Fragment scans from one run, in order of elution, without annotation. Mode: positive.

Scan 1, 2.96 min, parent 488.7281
top: 120.0802
high: 255.1444; 343.2090
mid: 121.0836; 129.0647; 158.0920; 173.0558; 175.1187; 177.1017; 191.1173; 205.0965; 256.1460; 272.1714; 276.1340; 288.0813; 344.2116; 359.1200; 458.2344
low: 112.0852; 115.0860; 140.0808; 141.1023; 169.0963; 178.1051; 201.1240; 212.1391; 219.1119; 229.1187; 230.1472; 231.0608; 231.1106; 243.1318; 244.0915; 277.1357; 326.1816; 459.2366

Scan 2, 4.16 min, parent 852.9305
top: 258.1444
high: 141.1012; 169.0958; 286.1391; 357.1764
mid: 143.1190; 171.1120; 259.1458; 300.1531; 329.1819; 371.1950; 442.2598; 470.2595; 667.8230; 668.3158; 808.9050; 852.9181
low: 86.0963; 136.0773; 161.0861; 187.1071; 201.1236; 229.1555; 243.1331; 471.2604; 496.2934; 541.2995; 635.3188; 710.3721; 716.3476; 724.3545; 724.8699; 773.3762; 794.3671; 808.4004; 851.4260

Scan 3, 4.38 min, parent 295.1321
top: 178.1216
high: 150.0912; 202.1215
mid: 113.0235; 141.0681; 149.0830; 174.0921; 179.1259; 196.0805
low: 73.0291; 85.0279; 101.0251; 131.0337; 132.0638; 133.0531; 134.0582; 141.0185; 151.0934; 155.0379; 155.0798; 164.1060; 165.0723; 173.0848; 175.0965; 176.1037; 179.0885; 180.0488; 181.0551; 189.1122; 207.1145; 214.1215; 218.1522; 220.0800; 258.1875; 265.1087; 281.1315

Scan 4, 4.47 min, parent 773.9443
top: 462.2670; 480.2778
high: 126.0217; 337.2517; 463.2716; 481.2815; 498.2889
mid: 208.0621; 319.2417; 338.2557; 355.2650; 356.2656; 373.2742; 464.2669; 482.2803; 499.2915; 516.3001
low: 86.0968; 121.1019; 147.1158; 161.1311; 169.1005; 175.1479; 199.1465; 229.1545; 288.1285; 309.2604; 314.1432; 320.2445; 366.1681; 433.2076; 450.2678; 500.2923; 518.2894; 519.3004; 546.2813

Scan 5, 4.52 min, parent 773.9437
top: 480.2775
high: 126.0215; 337.2524; 462.2669; 481.2808
mid: 338.2547; 355.2629; 463.2716; 464.2674; 482.2796; 498.2875; 499.2910
low: 128.0173; 147.1165; 159.1155; 161.1317; 173.1321; 175.1487; 199.1463; 208.0632; 213.1626; 288.1254; 300.1266; 314.1425; 319.2404; 356.2663; 373.2710; 450.2671; 451.2717; 483.2783; 500.2900; 516.2976

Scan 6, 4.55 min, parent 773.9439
top: 478.2623; 480.2767; 496.2734
high: 126.0215; 325.2527; 335.2365; 337.2516; 353.2479; 460.2514; 462.2665; 479.2651; 481.2810; 514.2835
mid: 208.0619; 253.1956; 269.1901; 271.2042; 307.2423; 317.2254; 326.2562; 336.2404; 338.2548; 354.2506; 355.2623; 371.2553; 461.2541; 463.2701; 482.2759; 497.2766; 498.2843; 515.2839
low: 254.2009; 308.2456; 319.2383; 343.2635; 499.2864

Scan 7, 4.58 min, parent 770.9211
top: 478.2619
high: 307.2414; 325.2519; 335.2362; 353.2472; 460.2508; 479.2664; 496.2723; 514.2827
mid: 126.0214; 253.1953; 271.2036; 317.2252; 326.2573; 336.2380; 343.2639; 354.2504; 371.2594; 461.2526; 480.2660; 497.2767; 498.2731; 515.2864
low: 199.1482; 203.1797; 213.1617; 229.1586; 254.2002; 269.1893; 297.2598; 308.2437; 323.2414; 355.2591; 462.2571; 481.2631; 516.2810

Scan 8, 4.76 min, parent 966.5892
top: 244.1645; 296.1972; 385.2438; 966.5886
high: 86.0969; 201.1231; 313.1866; 314.2062; 357.2490; 470.3346; 513.3026; 623.3532; 627.3460; 708.4028; 726.4138; 727.4182; 736.4376; 839.4991; 840.5008
mid: 183.1114; 200.1026; 245.1690; 286.1754; 297.1994; 342.1770; 402.2715; 413.2143; 414.2302; 453.2453; 495.2934; 524.2817; 526.2976; 570.3271; 609.3365; 698.4200; 849.5187

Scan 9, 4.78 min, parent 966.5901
top: 244.1642; 263.1384; 296.1952; 314.2046; 385.2436; 966.5894
high: 86.0961; 173.1282; 183.1104; 201.1224; 212.1042; 215.1381; 286.1736; 297.1968; 313.1868; 342.1776; 357.2495; 386.2447; 402.2729; 414.2373; 453.2450; 470.3359; 513.2977; 526.2995; 623.3530; 627.3440; 698.4187; 708.3994; 709.3987; 726.4125; 727.4186; 736.4317; 839.4964; 840.5030; 849.5175
mid: 264.1418

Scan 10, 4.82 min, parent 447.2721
top: 447.2709
mid: 109.0999; 110.0707; 135.1182; 147.1151; 156.0775; 159.1176; 161.1336; 173.1316; 175.1116; 255.2116; 311.2346; 325.2520; 337.2521; 353.2496; 371.2572; 385.2671; 412.2849; 429.2658
low: 86.0940; 133.0936; 211.1488; 216.0992; 227.1790; 406.3149

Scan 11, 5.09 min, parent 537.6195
top: 136.0748; 201.1227
high: 86.0970; 129.1009; 175.1179; 217.0836; 251.1021; 380.1414; 405.2124; 518.2922
mid: 137.0769; 141.1027; 144.1005; 156.0991; 171.0771; 183.1127; 184.0973; 189.0888; 197.1302; 202.1244; 203.0970; 213.1280; 217.1334; 227.1741; 229.0969; 229.1203; 231.0971; 249.1598; 260.1437; 279.0948; 319.2389; 337.2484; 355.2592; 381.1514; 486.3098; 519.2867

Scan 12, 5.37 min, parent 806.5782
top: 341.2470; 359.2574
high: 342.2502
mid: 323.2356; 343.2531; 355.2617; 360.2614; 373.2714; 377.2672; 412.3058; 417.2635
low: 159.1143; 213.1684; 223.1583; 244.1670; 245.1508; 251.1470; 337.2507; 341.1674; 356.2643; 361.2620; 374.2743; 378.2726; 397.1725; 413.3067; 546.8384; 771.5398; 789.5494; 790.5594

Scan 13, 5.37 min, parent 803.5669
top: 341.2470; 359.2574
high: 342.2515
mid: 323.2341; 353.2482; 355.2598; 360.2625; 377.2691; 412.3040
low: 212.0992; 213.1287; 223.1564; 231.1369; 233.1563; 245.1510; 251.1470; 281.2287; 324.2427; 335.2332; 341.1835; 343.2521; 354.2523; 356.2683; 361.1949; 361.2683; 371.2544; 372.2602; 373.2759; 374.2781; 378.2746; 389.2656; 395.2414; 397.1781; 399.2700; 547.3441

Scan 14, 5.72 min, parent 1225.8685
top: 355.2627; 373.2733
high: 374.2766; 817.5817; 818.5849
mid: 356.2659; 391.2837; 799.5711; 800.5743; 819.5884
low: 337.2524; 357.2690; 375.2794; 392.2874; 781.5609; 782.5641; 801.5776

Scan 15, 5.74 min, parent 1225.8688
top: 355.2628; 373.2733
high: 374.2765; 817.5817
mid: 356.2659; 391.2842; 799.5720; 818.5856
low: 337.2524; 357.2684; 375.2794; 392.2873; 781.5615; 782.5668; 800.5743; 819.5887

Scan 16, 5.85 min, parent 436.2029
top: 219.0575
high: 218.1528; 243.0571; 380.1441
mid: 178.1227; 202.1229; 219.1565; 220.0600; 244.0610; 299.1214; 381.1425; 436.2058
low: 174.0919; 179.1271; 191.0648; 215.0663; 221.0546; 243.0251; 245.0535; 335.0367; 338.0979; 353.2535; 382.1437

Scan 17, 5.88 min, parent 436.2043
top: 219.0579
high: 218.1523; 243.0571; 279.0374; 335.0268
mid: 107.0849; 202.1241; 219.0154; 220.0617; 221.0576; 244.0612; 261.0266; 299.1203; 380.1408; 436.2043
low: 158.9951; 159.1152; 161.1303; 175.1463; 177.0024; 178.1187; 191.0611; 207.0334; 215.0634; 219.1610; 237.0271; 245.0572; 255.0405; 280.0448; 297.0437; 336.0302; 353.0427; 381.1443; 427.2101

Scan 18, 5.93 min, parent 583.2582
top: 218.1533
mid: 219.1569; 583.2538
low: 190.1214; 220.1610; 364.2275; 366.1518; 391.2420; 392.2278; 402.1796; 567.2766; 568.2364; 568.2678

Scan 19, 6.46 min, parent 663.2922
top: 337.2736
high: 155.0086; 338.2769; 622.0308
mid: 229.0453; 234.9713; 247.0614
low: 100.8863; 109.1038; 123.1162; 173.0204; 211.0394; 263.2392; 290.9987; 309.0039; 339.2739; 473.2640

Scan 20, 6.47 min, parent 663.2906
top: 337.2728
high: 155.0097; 338.2792; 622.0277
mid: 98.9847; 229.0483; 234.9769; 247.0559
low: 95.0856; 107.0847; 109.1022; 136.9963; 137.1338; 173.0192; 211.0272; 218.1559; 263.2380; 290.9989; 309.0148; 339.2820

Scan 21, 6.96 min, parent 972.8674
top: 488.2571; 559.2946; 801.4196
high: 136.0747; 243.1325; 257.1231; 328.1974; 356.1921; 360.1902; 431.2350; 489.2598; 560.2963; 656.3677; 656.8694; 672.3762; 737.9003; 738.4027; 802.4196; 871.4767; 871.9786; 914.5041; 915.5070
mid: 175.1186; 302.1341; 317.1923; 535.3039; 552.3152; 591.8470; 673.3815; 794.4415; 835.9607; 844.9652; 872.4764; 945.0044; 945.5065; 970.5321

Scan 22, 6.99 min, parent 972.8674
top: 488.2564; 559.2932; 801.4211; 914.5038
high: 136.0748; 243.1337; 257.1246; 302.1357; 328.1980; 356.1938; 360.1890; 431.2357; 489.2589; 560.2964; 591.8463; 656.3701; 656.8670; 672.3775; 737.8971; 738.4045; 802.4230; 871.4735; 871.9793; 915.5060
mid: 86.0963; 175.1176; 415.2199; 518.3230; 535.3080; 552.3151; 615.3498; 715.3820; 794.4392; 794.9448; 872.4771; 945.5078

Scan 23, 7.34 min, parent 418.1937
top: 362.1313
high: 188.1059; 345.1051; 360.1171; 363.1322; 418.1952
mid: 174.0917; 191.0621; 217.0782; 231.0966; 268.1706; 321.1069; 332.0841; 334.1385; 344.1188; 346.1107; 347.1083; 361.1211; 364.1324; 388.1488; 403.1697
low: 232.0961; 304.0932

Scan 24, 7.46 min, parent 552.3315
top: 367.3209
high: 218.1548; 368.3218
mid: 83.0874; 97.1011; 104.1066; 275.2759; 369.3229; 380.3105
low: 121.1013

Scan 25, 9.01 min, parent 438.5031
top: 438.5051
high: 250.2523; 328.1169; 346.1226
mid: 104.1067; 124.9985; 184.0714; 251.2539; 264.2695; 268.2659; 310.1106

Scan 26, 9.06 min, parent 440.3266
top: 250.2525; 438.5027
high: 184.0716; 328.1154; 346.1273
mid: 125.0010; 185.0775; 251.2560; 264.2709; 268.2650
low: 347.1269

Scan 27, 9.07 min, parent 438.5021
top: 250.2525; 438.5034
high: 184.0737; 346.1268
mid: 104.1071; 125.0012; 250.2129; 251.2567; 264.2674; 268.2624; 328.1151
low: 189.0122; 214.2555; 329.1208

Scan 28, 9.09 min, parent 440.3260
top: 250.2524; 438.5033
high: 184.0727; 251.2578; 346.1243
mid: 86.0979; 104.1072; 264.2650; 328.1120; 347.1279
low: 265.2717; 310.1046

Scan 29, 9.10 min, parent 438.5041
top: 438.5042
high: 184.0721; 250.2506
mid: 104.1068; 251.2552; 264.2695; 310.1036; 328.1193; 346.1248
low: 125.0005; 298.1895

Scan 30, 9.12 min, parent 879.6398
top: 328.1153; 879.6439
high: 104.1075; 184.0735; 861.6346
mid: 250.2534; 305.9868; 310.1039; 329.1171; 346.1238; 573.5197; 623.5075; 802.5468; 862.6343

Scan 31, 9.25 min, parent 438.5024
top: 438.5018
high: 250.2523
mid: 184.0711; 346.1342
low: 104.1082; 124.9979; 251.2540; 328.1111

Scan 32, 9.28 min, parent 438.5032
top: 438.5028
mid: 184.0715; 250.2524
low: 104.1070; 264.2646; 346.1227

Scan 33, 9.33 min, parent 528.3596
top: 264.2685
high: 184.0730; 265.2693; 310.1003; 328.1143; 508.1846
mid: 104.1022; 236.2441; 250.2445; 252.2658; 278.2865; 282.2858; 490.1742

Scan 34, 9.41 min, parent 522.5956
top: 522.5977
mid: 264.2683; 270.3195
low: 184.0719; 520.5826

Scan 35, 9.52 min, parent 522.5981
top: 522.5952
mid: 184.0734; 520.5810
low: 381.3313

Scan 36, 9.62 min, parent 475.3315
top: 258.1859
high: 243.1620; 259.1866
mid: 216.1298; 229.1371; 230.1488; 260.1906

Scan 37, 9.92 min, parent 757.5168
top: 184.0725
high: 613.5198; 614.5249
mid: 185.0770; 327.2883; 757.5187
low: 119.0864; 124.9995; 133.1021; 203.1789; 253.2524; 328.2926; 330.2764; 331.2831; 339.2871; 359.2608; 361.2761; 362.2795; 367.2815; 615.5255; 616.5296; 617.5819

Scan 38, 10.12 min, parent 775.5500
top: 184.0730
mid: 120.9660; 164.0075; 185.0744; 339.2888; 359.2547; 631.5064; 729.4844; 730.4866; 772.5254; 772.6189; 773.5305
low: 97.0649; 109.1010; 117.0877; 119.0851; 124.9999; 145.9942; 157.0956; 175.1311; 186.0756; 307.2984; 308.3037; 361.2729; 387.2900; 388.2867; 389.2498; 445.2675; 447.2990; 461.2023; 563.3689; 609.5194; 610.5222; 632.5095; 731.4896; 773.6252

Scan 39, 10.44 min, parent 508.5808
top: 508.5827
mid: 270.3223

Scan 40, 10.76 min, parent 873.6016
top: 873.6022
mid: 157.1015; 313.1919; 575.4966; 737.5124; 795.5416; 853.5911

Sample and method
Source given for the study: food metagenome
MS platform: maXis
Material: food
Method: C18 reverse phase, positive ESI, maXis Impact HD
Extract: ethanol-water
Data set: GFOP - Food - Plate1-26;28
